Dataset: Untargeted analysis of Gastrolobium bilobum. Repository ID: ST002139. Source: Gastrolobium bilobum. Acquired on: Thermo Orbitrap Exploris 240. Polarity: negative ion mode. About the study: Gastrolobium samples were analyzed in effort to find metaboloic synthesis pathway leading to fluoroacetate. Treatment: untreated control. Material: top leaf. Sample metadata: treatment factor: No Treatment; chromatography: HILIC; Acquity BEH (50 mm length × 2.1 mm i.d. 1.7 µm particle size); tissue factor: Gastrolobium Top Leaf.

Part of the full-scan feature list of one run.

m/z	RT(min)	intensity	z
269.8448	1.64	1.3e5	-
264.8894	1.64	1.1e5	-
275.8797	1.64	8.3e4	-
335.7965	1.64	5.5e4	-
265.8510	1.64	6.9e5	-
215.1401	1.64	4.7e5	-
265.8862	1.64	2.1e5	-
192.9001	1.64	1.3e5	-
319.8267	1.64	1.3e5	-
295.8739	1.64	1.2e5	-
218.9652	1.64	2.3e5	-
257.9156	1.64	1.3e5	-
303.8599	1.64	1.0e5	-
217.8656	1.65	6.2e5	-
440.6608	1.65	4.4e5	-
89.0244	1.65	6.7e5	-
163.8469	1.65	5.8e5	-
161.8499	1.65	5.7e5	-
203.8444	1.65	5.2e5	-
411.6529	1.65	4.2e5	-
211.8310	1.65	3.8e5	-
183.8345	1.65	3.5e5	-
125.8732	1.65	3.0e5	-
208.8371	1.65	1.5e5	-
221.9030	1.65	6.8e5	-
93.0079	1.65	5.6e5	-
116.9285	1.65	3.0e5	-
94.9251	1.65	4.0e5	-
315.0720	1.65	3.5e5	-
199.7952	1.66	5.1e5	-
163.8974	1.66	2.8e5	-
154.8687	1.66	6.3e5	-
156.8657	1.66	6.1e5	-
151.8741	1.66	3.7e5	-
177.8370	1.66	3.6e5	-
222.8504	1.66	3.4e5	-
136.8917	1.66	2.7e5	-
298.8702	1.66	2.7e5	-
72.9431	1.66	2.6e5	-
127.8704	1.66	2.3e5	-
220.8534	1.67	5.3e5	-
335.7966	1.67	3.2e5	-
173.8427	1.67	6.4e5	-
315.8334	1.67	6.2e5	-
267.8479	1.67	5.9e5	-
223.8396	1.67	4.0e5	-
142.9729	1.67	3.9e5	-
184.8773	1.67	3.6e5	-
202.0848	1.67	3.4e5	-
215.8769	1.67	3.3e5	-
287.8110	1.67	3.0e5	-
178.8338	1.67	2.8e5	-
119.9075	1.67	1.8e5	-
175.8397	1.67	5.5e5	-
227.0604	1.67	4.2e5	-
144.9235	1.67	3.1e5	-
233.8536	1.67	2.2e5	-
110.8991	1.68	6.0e5	-
317.8303	1.68	4.9e5	-
118.9308	1.68	4.5e5	-
370.8153	1.69	1.2e5	-
61.9884	1.69	3.3e5	-
287.0442	1.69	1.9e5	-
371.0055	1.69	7.2e4	-
843.6312	1.69	7.2e4	1
759.6692	1.70	6.4e4	-
384.8400	1.70	5.5e4	-
800.6503	1.70	8.5e4	-
300.8784	1.70	6.6e4	-
801.6491	1.70	8.2e4	-
266.9500	1.70	7.4e4	-
842.6308	1.70	6.9e4	-
718.6873	1.70	6.4e4	-
548.7665	1.71	3.6e5	1
634.7261	1.71	7.9e4	-
716.6887	1.71	7.5e4	-
632.7280	1.71	1.4e5	-
802.6489	1.71	7.0e4	-
479.1406	1.72	3.7e5	1
98.9068	1.72	1.3e5	-
68.9958	1.72	6.6e4	-
61.9884	1.72	3.1e5	-
223.7983	1.72	1.6e5	-
221.8005	1.72	8.9e4	-
225.7957	1.72	7.7e4	-
126.9050	1.72	6.9e4	-
454.7767	1.72	6.5e4	-
456.7738	1.72	5.5e4	-
242.0783	1.72	1.6e5	-
370.8148	1.72	1.3e5	-
238.9655	1.72	8.4e4	-
372.8123	1.72	8.2e4	-
288.8509	1.72	6.6e4	-
132.9918	1.72	3.3e5	-
288.0837	1.72	2.4e5	-
286.8535	1.72	1.4e5	-
448.8311	1.72	8.9e4	-
462.1648	1.73	1.2e5	-
68.9957	1.73	1.1e5	-
532.7926	1.73	5.5e4	-
438.8024	1.73	5.4e4	-
364.8697	1.73	1.6e5	-
196.9470	1.73	1.4e5	-
195.0511	1.73	1.3e5	-
442.8127	1.73	9.6e4	-
354.8407	1.73	8.6e4	-
446.1910	1.73	6.9e4	-
348.8225	1.73	5.6e4	-
89.0244	1.74	6.3e5	-
358.8513	1.74	1.4e5	-
203.0224	1.74	6.5e4	-
204.0302	1.74	2.3e5	-
172.8679	1.74	9.5e4	-
249.0953	1.74	8.1e4	-
553.1562	1.74	1.6e5	1
160.8421	1.74	1.0e5	-
104.9538	1.74	6.3e4	-
239.0665	1.74	5.6e4	-
270.8797	1.74	8.5e4	-
216.0877	1.75	5.6e5	1
100.9336	1.75	3.1e5	-
243.0622	1.75	3.0e5	-
279.0834	1.75	2.3e5	1
296.0735	1.75	1.7e5	-
218.0306	1.75	1.5e5	-
347.0709	1.75	1.3e5	-
143.0462	1.75	1.0e5	-
151.0612	1.75	5.4e5	1
144.9235	1.75	3.0e5	-
162.8391	1.75	1.1e5	-
185.0222	1.75	9.8e4	-
165.0225	1.75	6.6e4	-
319.1334	1.75	6.4e4	-
315.0510	1.75	5.5e4	-
187.0378	1.75	7.0e5	-
189.0350	1.75	2.5e5	-
265.0541	1.75	1.8e5	-
180.8996	1.75	1.6e5	-
327.1087	1.75	1.1e5	-
416.8100	1.75	5.9e4	-
170.8709	1.75	1.3e5	-
421.1352	1.75	8.7e4	-
136.9098	1.75	5.4e4	-
274.8900	1.75	8.1e4	-
432.8572	1.76	1.0e5	-
234.7615	1.76	6.0e4	-
182.8967	1.76	5.8e4	-
371.0985	1.76	1.5e5	-
332.8488	1.76	5.6e4	-
338.8672	1.76	7.0e4	-
426.8385	1.77	1.3e5	-
232.7639	1.77	7.1e4	-
346.9786	1.77	5.4e4	-
280.9084	1.77	2.4e5	-
102.9568	1.77	1.7e5	-
315.8932	1.77	5.4e4	-
341.0879	1.77	2.9e5	1
296.9815	1.77	1.8e5	-
126.9050	1.77	1.0e5	-
227.0540	1.77	6.2e4	-
348.8959	1.77	2.0e5	-
342.8773	1.77	1.8e5	-
157.8720	1.77	1.5e5	-
175.0248	1.77	8.2e4	-
155.8742	1.78	2.5e5	-
129.9758	1.78	2.0e5	-
254.9056	1.78	5.7e4	-
350.0720	1.79	2.2e5	-
366.0457	1.79	1.7e5	-
329.0877	1.79	1.3e5	-
328.0899	1.79	1.2e5	-
434.0333	1.79	1.0e5	-
318.0610	1.79	9.4e4	-
196.9943	1.79	7.2e4	-
242.9998	1.79	6.5e4	-
118.9925	1.79	4.2e5	-
418.0592	1.79	7.5e4	-
345.0801	1.79	6.0e4	-
502.0206	1.79	6.0e4	-
68.9957	1.79	2.5e5	-
187.0975	1.79	1.5e5	-
145.0871	1.79	6.0e4	-
120.0316	1.79	1.9e5	-
223.9086	1.79	5.7e4	-
172.9579	1.80	4.6e5	-
146.9660	1.80	1.9e5	-
160.0615	1.80	1.3e5	-
189.0349	1.80	1.1e5	-
210.9314	1.80	1.1e5	-
182.9775	1.80	7.0e4	-
416.8832	1.80	7.0e4	-
197.0666	1.80	4.1e5	-
187.0379	1.80	3.5e5	-
151.0612	1.80	2.9e5	-
194.9058	1.80	1.8e5	-
197.9631	1.80	1.2e5	-
265.0541	1.80	1.1e5	-
245.9843	1.80	8.4e4	-
389.1123	1.80	6.8e4	-
264.9345	1.80	2.6e5	-
